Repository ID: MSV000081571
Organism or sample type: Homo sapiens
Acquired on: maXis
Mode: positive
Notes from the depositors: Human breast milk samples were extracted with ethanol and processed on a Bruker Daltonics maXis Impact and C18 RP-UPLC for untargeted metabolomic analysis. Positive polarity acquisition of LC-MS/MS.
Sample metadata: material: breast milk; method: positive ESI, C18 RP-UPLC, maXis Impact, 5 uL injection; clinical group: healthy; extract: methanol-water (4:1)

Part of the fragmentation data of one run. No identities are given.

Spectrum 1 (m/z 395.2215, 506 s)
349.189/30,313.169/26,191.003/25,189.007/100,176.988/41,174.990/90,173.009/30,170.995/34,156.980/26,131.000/30

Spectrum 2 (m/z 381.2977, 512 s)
203.021/24,199.028/18,189.005/100,185.011/60,181.053/14,174.990/45,172.987/15,170.993/36,161.011/22,131.001/23

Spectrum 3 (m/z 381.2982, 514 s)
203.022/55,199.026/41,191.001/29,189.007/100,187.006/24,185.011/83,181.052/26,174.990/66,170.994/34,131.000/38

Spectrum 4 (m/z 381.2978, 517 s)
381.300/100,203.022/46,199.029/46,189.006/96,185.011/84,174.991/69,170.995/53,167.037/53,143.001/52,130.999/50

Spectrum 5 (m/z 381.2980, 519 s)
381.299/87,203.020/45,199.027/32,191.002/40,189.005/100,185.012/67,174.990/71,170.996/64,161.010/32,149.012/33

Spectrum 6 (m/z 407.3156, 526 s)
407.318/12,293.971/7,265.278/8,264.268/59,184.074/100,181.028/8,179.043/8,171.015/9,124.999/20,116.976/6

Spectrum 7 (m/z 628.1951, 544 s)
359.030/37,357.071/27,355.072/100,303.023/16,299.063/41,285.009/41,281.050/18,225.043/47,223.062/94,167.060/26

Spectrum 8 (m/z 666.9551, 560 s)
663.446/72,646.926/66,503.384/72,493.665/64,361.061/66,341.195/100,282.276/74,183.066/82,157.127/67,97.064/64

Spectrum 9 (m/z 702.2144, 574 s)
373.080/22,359.029/50,356.073/35,355.070/99,299.066/70,285.008/62,225.040/27,223.062/56,184.075/100,167.056/33

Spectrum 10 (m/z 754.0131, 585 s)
707.461/68,649.427/62,591.367/48,533.330/66,417.240/89,392.297/56,361.269/100,294.318/60,175.130/48,117.090/55

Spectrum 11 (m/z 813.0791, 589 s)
679.452/11,621.430/21,563.377/22,505.346/14,503.313/19,447.295/36,390.255/16,185.076/22,184.073/100,175.132/16

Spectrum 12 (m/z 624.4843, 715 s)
622.030/100,577.527/7,540.009/29,413.211/7,387.206/8,357.188/6,225.098/6,221.035/7,209.082/8,203.022/5

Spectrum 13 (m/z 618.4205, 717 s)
618.428/39,558.012/100,540.012/79,414.008/40,291.239/44,248.201/38,205.108/32,168.978/38,135.114/38

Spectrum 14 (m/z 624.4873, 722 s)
622.028/100,558.020/4,540.003/14,477.994/5,455.986/3,415.972/2,413.976/2,393.968/4,289.943/2
